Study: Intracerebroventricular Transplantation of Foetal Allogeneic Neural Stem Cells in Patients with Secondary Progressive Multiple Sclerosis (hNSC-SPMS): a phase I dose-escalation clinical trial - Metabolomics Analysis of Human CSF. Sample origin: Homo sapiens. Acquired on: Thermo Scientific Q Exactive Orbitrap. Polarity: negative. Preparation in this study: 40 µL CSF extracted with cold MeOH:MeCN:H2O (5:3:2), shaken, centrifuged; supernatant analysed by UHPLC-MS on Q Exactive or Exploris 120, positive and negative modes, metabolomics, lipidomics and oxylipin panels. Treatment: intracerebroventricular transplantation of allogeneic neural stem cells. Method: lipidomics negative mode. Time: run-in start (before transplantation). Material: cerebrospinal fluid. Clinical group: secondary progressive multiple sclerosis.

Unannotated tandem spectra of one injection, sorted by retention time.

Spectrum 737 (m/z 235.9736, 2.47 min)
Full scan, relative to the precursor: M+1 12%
         m/z            I
=========================
    208.9500            4
    208.0613            4
    191.9833            4
     83.8958            3
     59.0124          100
     56.9033            2

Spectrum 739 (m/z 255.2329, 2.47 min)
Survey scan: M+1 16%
         m/z            I
=========================
    255.2328          100
     57.9880            1

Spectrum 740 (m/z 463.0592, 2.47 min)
         m/z            I
=========================
    463.0602           61
    447.0804           17
    373.0634           94
    373.0088           58
    358.9939           13
    356.9775           24
    340.9940           13
    283.0178           18
    282.9602           24
     91.0382           15
     89.0414          100

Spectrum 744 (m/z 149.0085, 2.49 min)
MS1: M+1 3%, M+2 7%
         m/z            I
=========================
    149.0085          100
     92.9999            5
     74.9894            6
     59.9661            1

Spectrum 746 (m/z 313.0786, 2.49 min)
         m/z            I
=========================
    297.0463            2
    223.0282            3
     92.9999           15
     91.0207          100
     74.9893           12
     59.9658            1

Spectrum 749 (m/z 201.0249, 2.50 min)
         m/z            I
=========================
    201.0249           13
    159.0142            5
    157.0345            5
     59.0124          100

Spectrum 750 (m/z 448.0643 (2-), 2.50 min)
         m/z            I
=========================
    448.0640           17
    358.0152           31
    315.5154           16
    273.6163           16
    241.9742           15
    226.0078           78
    225.0073          100
    224.0284           34
    223.0285           44
    162.8841           14
    137.7523           15
    119.5768           14
     78.2530           12
     77.0470           13
     64.7536           13
     63.4030           15
     57.6412           12
     54.9490           13
     50.1841           13

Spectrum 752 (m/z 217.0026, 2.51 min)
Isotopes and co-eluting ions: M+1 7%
         m/z            I
=========================
    217.0029           15
    193.0308            2
    174.9917           42
    144.9810            2
    133.1466            2
    132.9807            4
     69.0615            2
     59.0124          100

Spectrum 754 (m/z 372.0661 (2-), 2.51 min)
         m/z            I
=========================
    392.4906            6
    357.0034            5
    309.1105            6
    282.9960            8
    249.5874            6
    224.0282           16
    223.0283           15
    202.9259            5
    181.0576            5
    174.3407            6
     90.0454            7
     90.0407           13
     89.0414          100
     84.4469            6
     77.0989            5
     75.1126            5
     61.1792            5
     53.4153            4
     51.7830            5

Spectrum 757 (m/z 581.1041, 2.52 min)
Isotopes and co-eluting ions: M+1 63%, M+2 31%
         m/z            I
=========================
    490.9987           24
    302.7319           17
    299.0287          100
    282.9970           29
    223.0282           28
     91.0204           20
     80.1138           13
     80.0179           15
     75.8873           15
     59.0124           28

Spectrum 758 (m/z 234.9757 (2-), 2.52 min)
         m/z            I
=========================
    207.9515            4
    189.7323            3
    177.1788            4
    104.7548            3
     94.5954            3
     74.0583            3
     60.6610            3
     60.3379            3
     59.0124          100
     56.1892            3
     53.6811            3
     50.6612            3

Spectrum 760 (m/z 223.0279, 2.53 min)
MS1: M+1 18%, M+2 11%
         m/z            I
=========================
    223.0279          100
    206.9963            3
    149.0085            3
     92.9999            2
     74.9893            5

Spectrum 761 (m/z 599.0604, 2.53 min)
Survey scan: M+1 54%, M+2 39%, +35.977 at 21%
         m/z            I
=========================
    490.9993            9
    430.3839            3
    418.9602          100
    273.3374            3
    137.0733            3
     97.9406            3
     97.0088            3
     76.9756            3

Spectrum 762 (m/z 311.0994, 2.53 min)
         m/z            I
=========================
    311.0992          100
    279.0377           25
    223.0272           13
    221.0488           24
    149.0081           15
    148.8811            9
    135.9260           10
     89.0415           60

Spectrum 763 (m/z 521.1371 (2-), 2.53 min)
         m/z            I
=========================
    517.9796            3
    461.1160           12
    445.0838            8
    431.0329           17
    414.9984            5
    398.9698            4
    388.8660            3
    371.0662          100
    355.0336            5
    342.9608            5
    340.9823           35
    339.0036            9
    338.0275            3
    305.4696            3
    299.0271           24
    282.9950           19
    281.0158           22
    177.3884            3
    155.6467            3
     89.0414           89
     68.5721            3
     59.0124           46

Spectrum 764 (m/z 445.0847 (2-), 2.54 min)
         m/z            I
=========================
    445.0848           46
    406.6328            2
    357.0140            8
    355.0351           44
    339.0034            8
    333.8403            2
    282.9944           12
    266.9647            3
    266.0367            2
    264.9820            3
    217.6498            2
    186.1344            2
    111.7970            2
     89.0414          100
     74.6925            2
     71.1021            2
     57.1709            2
     56.6988            2

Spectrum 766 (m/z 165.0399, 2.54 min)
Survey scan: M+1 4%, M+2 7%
         m/z            I
=========================
    165.0399           16
    150.0081            1
    149.0085          100
     92.9999            6
     91.0206            4
     74.9893            7

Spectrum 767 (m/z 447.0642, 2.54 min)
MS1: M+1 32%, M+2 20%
         m/z            I
=========================
    411.8787            5
    392.2613            4
    359.0026            5
    357.0174           54
    324.7445            5
    284.9947            7
    266.9641           12
    243.0184            6
    236.0531            4
    225.0071          100
    223.0276           47
    208.9757           14
    119.8626            4
     91.0383            8
     91.0206            5
     89.0414           77
     71.0356            4

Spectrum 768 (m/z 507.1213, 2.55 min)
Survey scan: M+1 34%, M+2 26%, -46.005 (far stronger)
         m/z            I
=========================
    461.1160           17
    445.0869           12
    371.0659          100
    355.0370            6
    339.0033           10
    282.9966           13
    281.0154           18
    233.0792            4
    225.0070           13
    105.0070            5
     89.0415           55
     69.9668            5
     66.9296            4
     63.9930            4
     59.0124            6

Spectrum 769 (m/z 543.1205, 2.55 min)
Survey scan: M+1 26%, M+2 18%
         m/z            I
=========================
    537.2602            6
    501.0983            7
    461.1165           15
    445.0847           20
    371.0662          100
    339.0043           15
    281.0158           24
    161.0541            5
     89.0414           63

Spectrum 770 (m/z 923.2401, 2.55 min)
         m/z            I
=========================
    593.1202            2
    461.1164           32
    445.0846           12
    389.0762            3
    375.0241            1
    373.0459            2
    371.0660          100
    357.0137            1
    355.0346            6
    339.0035            9
    299.0266           12
    282.9950            7
    281.0158           17
    264.9842            1
    223.0278            1
    208.9759            1
     89.0414           46

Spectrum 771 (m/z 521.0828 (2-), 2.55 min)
         m/z            I
=========================
    521.0832           33
    505.0513            4
    461.1150           12
    449.0461            3
    445.0849            9
    431.0325           23
    415.0013           12
    398.9708            6
    389.0775            3
    371.0660          100
    357.0142            4
    355.0346            5
    342.9613            5
    340.9828           49
    339.0036           15
    299.0267           20
    282.9951           23
    281.0156           20
    223.0274            3
    208.9760            3
     89.0414           78
     59.0124           48

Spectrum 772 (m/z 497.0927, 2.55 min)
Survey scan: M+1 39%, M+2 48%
         m/z            I
=========================
    365.3483          100
    137.0950           85
    115.0868           97
     70.0180           85
     57.9860           72
     57.0821           84
     55.0095           81

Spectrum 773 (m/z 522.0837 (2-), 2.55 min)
         m/z            I
=========================
    522.0832           40
    462.1154           15
    446.0866           14
    432.0343           23
    431.0328            6
    416.0027           13
    399.9717            6
    372.0669          100
    371.0662           29
    356.0363            6
    341.9834           38
    340.9834           14
    340.0027            9
    300.0273           13
    299.0263            9
    283.9952           14
    282.9948           11
    282.0171           13
    281.0172            8
     90.0407            7
     89.0414           78
     59.0124           53

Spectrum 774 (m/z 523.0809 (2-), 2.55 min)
         m/z            I
=========================
    523.0825           39
    463.1153           21
    447.0850           10
    433.0307           24
    416.9977           12
    400.9677            9
    373.0641          100
    372.0686           17
    371.0659           23
    342.9834           39
    341.9832           10
    340.9967           12
    301.0245           13
    299.0263            7
    284.9939           13
    283.0155           11
    282.9902            6
    281.0165            9
     91.0383            9
     90.0407            6
     89.0414           84
     59.0124           65

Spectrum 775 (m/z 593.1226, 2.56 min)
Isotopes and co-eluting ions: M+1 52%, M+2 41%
         m/z            I
=========================
    593.1232           38
    505.0549            4
    431.0328           12
    415.0009           10
    413.0236            5
    340.9831           19
    187.7766            4
    163.0611            7
    120.1507            4
    101.0798            3
     89.0414          100

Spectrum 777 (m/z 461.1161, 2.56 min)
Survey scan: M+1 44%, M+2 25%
         m/z            I
=========================
    461.1184            3
    445.0859            9
    373.0470            2
    371.0661          100
    357.0140            3
    355.0356            8
    339.0035           17
    299.0255            2
    282.9955            7
    281.0161           26
    264.9847            3
    223.0279            3
     89.0414           88

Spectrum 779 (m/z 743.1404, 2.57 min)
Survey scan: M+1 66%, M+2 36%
         m/z            I
=========================
    653.0897           29
    565.0207           13
    563.0406           22
    490.9991          100
    216.0836            9
    114.8705            8
     89.0414           55
     71.8935            7
     57.9810            7

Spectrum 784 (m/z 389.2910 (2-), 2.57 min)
         m/z            I
=========================
    373.0456            5
    357.0117            1
    317.0364            3
    301.0063            8
    300.0275            2
    299.0266          100
    283.9950            2
    282.9952           67
    281.0155            2
    266.9643           10
    208.9759           37
    150.9880            2
    149.0083            2
    103.4717            1
     92.1596            1
     89.0414            2
     59.0124           24

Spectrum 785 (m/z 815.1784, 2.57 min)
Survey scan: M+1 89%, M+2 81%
         m/z            I
=========================
    782.6718           30
    490.9990          100
    466.7004           32
    410.2396           34
    271.7812           30
    232.7370           29
     89.0414           86
     83.9739           24
     71.1017           27

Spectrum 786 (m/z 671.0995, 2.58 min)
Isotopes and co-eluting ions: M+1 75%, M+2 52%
         m/z            I
=========================
    491.0001          100
    363.5030            2
    321.4474            3
    272.4037            2
    184.8367            2
    130.2623            2
    115.7946            2

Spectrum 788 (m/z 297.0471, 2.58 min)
         m/z            I
=========================
    297.0472          100
    282.9947            7
    281.0160           24
    264.9846           47
    223.0285            4
    208.8480            1
    149.0085           68
     93.0000            3
     89.0413            2
     74.9894            4
     59.9659            1

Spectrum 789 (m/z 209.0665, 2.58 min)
         m/z            I
=========================
    179.9548            2
    173.9060            3
    167.0189            5
    149.0085          100
    106.9820            3
    106.9223            3
     74.9894            3
     60.9219            2

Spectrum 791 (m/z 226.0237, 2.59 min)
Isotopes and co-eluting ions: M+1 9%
         m/z            I
=========================
    226.0258          100
    209.9943            2
    209.9756            2
    172.8388            1
    152.0048            1
    151.0046            1
    150.0080            2
     94.9967            1
     93.0000            2
     76.9861            2
     75.9887            1
     74.9892            2
     74.9504            1

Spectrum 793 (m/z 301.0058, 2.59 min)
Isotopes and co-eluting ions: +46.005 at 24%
         m/z            I
=========================
    301.0026           80
    284.9962          100
    282.9969           84
    252.8953           18
    210.9553           71
    210.9370           22
    170.8380           16
    117.0591           14

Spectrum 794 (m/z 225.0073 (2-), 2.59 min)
         m/z            I
=========================
    243.0348           46
    208.9938           69
    208.9752           51
    165.0400           15
    151.0053           67
    149.0082           48
     94.9966           26
     92.9997           41
     76.9860           42
     74.9893          100
     59.9658           15

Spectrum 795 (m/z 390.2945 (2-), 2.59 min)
         m/z            I
=========================
    413.9801            3
    374.0474            5
    341.2721            3
    302.0071           10
    301.0268            8
    300.0270          100
    299.0269           34
    284.9933            6
    283.9954           69
    282.9952           23
    267.9647            7
    255.5425            3
    249.4982            4
    209.9756           22
    208.9765           19
    172.4517            3
    114.4951            3
    111.4112            3
     71.9309            3
     63.9260            2
     59.0124           22

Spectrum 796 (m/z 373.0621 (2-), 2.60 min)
         m/z            I
=========================
    375.0251            3
    358.9919            3
    357.0140           25
    301.0040            2
    284.9739            2
    282.9950          100
    266.9635            7
    225.0255            2
    225.0059            2
    223.0278            2
    170.5620            1
     92.9997            2
     91.0381            2
     91.0206            8
     89.0415           17
     79.6931            1
     74.9892            1

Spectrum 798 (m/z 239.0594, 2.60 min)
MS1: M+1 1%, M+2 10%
         m/z            I
=========================
    223.0280          100
    149.0087            1
     92.9999            1
     91.0207           11
     74.9893            3

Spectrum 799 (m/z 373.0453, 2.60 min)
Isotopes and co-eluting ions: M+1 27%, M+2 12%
         m/z            I
=========================
    373.0446           40
    358.9935            5
    357.0137           26
    316.1289            1
    301.0048            3
    284.9729            2
    282.9952          100
    266.9647            9
    225.0063            3
    224.0306            1
    223.0296            2
    208.9754            3
    149.0084            1
    140.9837            1
     91.0384            2
     91.0208           13
     89.0414           23

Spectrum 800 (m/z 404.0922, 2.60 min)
         m/z            I
=========================
    314.0430          100
    313.0422           44
    282.0176           17
    265.9862           35
    155.9321           13
    115.0938           11
    100.9355           12
     67.9342           10
     55.9777            9

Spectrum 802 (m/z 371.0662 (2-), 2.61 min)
         m/z            I
=========================
    371.0669           17
    339.0024           11
    282.9949            3
    281.0156           17
    264.9855            5
    258.3005            2
    240.5472            2
    223.0280           42
    182.5005            2
    166.5308            2
    149.0084           14
    121.7179            2
     89.0414          100
     67.1590            2

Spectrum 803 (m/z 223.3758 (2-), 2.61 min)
         m/z            I
=========================
    241.0391           24
    206.9965           37
    149.0083           57
     93.0000           43
     74.9893          100

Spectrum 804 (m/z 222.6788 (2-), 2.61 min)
         m/z            I
=========================
    241.0391           31
    206.9966           48
    149.0085           67
     92.9999           51
     74.9893          100

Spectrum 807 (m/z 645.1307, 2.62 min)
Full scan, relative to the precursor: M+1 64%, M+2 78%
         m/z            I
=========================
    196.1918           97
    187.8537          100
     71.9155           85
     67.9932           84

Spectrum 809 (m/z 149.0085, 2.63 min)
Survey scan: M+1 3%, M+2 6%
         m/z            I
=========================
    149.0085          100
     92.9997            5
     74.9893            8
     59.9657            1

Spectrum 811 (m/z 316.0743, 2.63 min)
         m/z            I
=========================
     94.9968            6
     94.0209            4
     93.9994            4
     93.0239            6
     93.0177           39
     92.9999           15
     92.0251            7
     92.0196           28
     91.0207          100
     75.9888            4
     74.9893           12

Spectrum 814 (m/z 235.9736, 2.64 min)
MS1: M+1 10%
         m/z            I
=========================
    208.9490            6
    181.4526            4
    158.4362            3
    154.3741            3
    147.8578            3
    117.4189            4
    105.1767            3
     80.7429            3
     69.1657            3
     61.2111            4
     59.0124          100
     50.5746            3

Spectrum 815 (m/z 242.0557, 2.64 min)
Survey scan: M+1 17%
         m/z            I
=========================
    226.0256          100
    225.1496            2
    225.0250            9
    224.0285           14
    137.8698            1
    132.8365            1
     93.9994            1
     93.0175            3
     93.0001            2
     92.0199            3
     91.0208            5
     74.9893            2

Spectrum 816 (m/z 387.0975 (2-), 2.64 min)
         m/z            I
=========================
    299.0262           13
    297.0467           67
    281.0169            6
    264.9832           10
    250.6219            4
    202.3238            4
    192.9423            4
    165.0399          100
    149.0086           89
    123.6246            5
    123.0785            4
    115.1975            4
     92.9998            8
     91.0205            6
     90.3073            4
     90.2290            4
     89.0414           11
     74.9894            7
     72.9662            4
     69.5793            4
     51.0491            4

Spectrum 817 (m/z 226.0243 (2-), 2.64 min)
         m/z            I
=========================
    244.0363            2
    226.0259          100
    209.9941            2
    209.9756            4
    200.2874            1
    152.0067            1
    110.9323            1
     92.9999            2
     89.3018            1
     84.3480            1
     76.9862            2
     75.9889            1
     75.0426            1
     74.9893            2
     73.6417            1
     69.1889            1
     60.8767            1
     58.9413            1
     58.4354            1
     50.6751            1

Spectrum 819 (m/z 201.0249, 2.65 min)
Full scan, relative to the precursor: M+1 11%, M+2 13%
         m/z            I
=========================
    201.0249           13
    159.0141            6
    157.0346            5
     59.0124          100

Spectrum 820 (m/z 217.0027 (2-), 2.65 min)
         m/z            I
=========================
    217.0031           13
    202.0437            2
    174.9917           42
    153.3301            2
    132.9807            3
    113.4490            2
     96.7497            2
     62.7812            2
     62.4894            2
     59.3314            2
     59.0124          100
     57.0800            2

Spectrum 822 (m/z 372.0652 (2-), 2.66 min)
         m/z            I
=========================
    372.0681           24
    340.0026           12
    323.2657            9
    310.3315            9
    282.0162           13
    224.0285           34
    223.0284           27
    211.9119            7
    149.0085           15
    142.1734            7
    139.1409            7
     92.6327            7
     92.1591           14
     90.3601            7
     90.0408           21
     89.0414          100
     73.0911            6
     54.1000            7
     50.9888            6

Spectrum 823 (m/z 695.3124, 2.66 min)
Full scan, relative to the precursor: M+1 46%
         m/z            I
=========================
    602.4036           22
    525.8714           21
    275.0458           17
    273.2461           16
    187.9451           18
    147.9570           18
     79.8924           15
     59.0125          100

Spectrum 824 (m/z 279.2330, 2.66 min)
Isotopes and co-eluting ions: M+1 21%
         m/z            I
=========================
    279.2329          100
     92.4578            8
     83.9704            8
     64.1001            7
     57.5431            7
     55.7097            8
     54.8087            7

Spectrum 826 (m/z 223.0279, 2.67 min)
         m/z            I
=========================
    223.0280          100
    206.9964            3
    149.0087            4
     92.9999            2
     74.9893            6

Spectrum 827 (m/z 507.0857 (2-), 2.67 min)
         m/z            I
=========================
    461.1158           15
    445.0833           10
    371.0665          100
    355.0338           10
    339.0036           18
    299.0266           13
    296.1095            7
    282.9949            9
    281.0158           24
    265.5228            6
    225.0071           74
    221.9365            6
    213.3626            6
    197.3081            6
    118.8832            6
     89.0414           69
     85.7543            6
     72.6949            6
     61.2299            6
     59.0124           33
     50.7735            7

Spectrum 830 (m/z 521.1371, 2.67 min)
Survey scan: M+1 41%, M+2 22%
         m/z            I
=========================
    461.1163           16
    445.0859           10
    437.9433            3
    431.0329           20
    415.0017            8
    398.9688            5
    389.0762            3
    371.0663          100
    359.0094            3
    355.0336            4
    340.9829           46
    339.0033           11
    304.2155            3
    299.0272           22
    282.9955           20
    281.0164           24
    257.9428            3
    150.8309            3
    149.0085            6
     89.0414           90
     82.9103            3
     59.0124           50

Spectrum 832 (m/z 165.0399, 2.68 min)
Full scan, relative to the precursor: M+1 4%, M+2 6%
         m/z            I
=========================
    165.0399           16
    150.0080            1
    149.0085          100
     92.9999            6
     91.0207            4
     74.9893            7
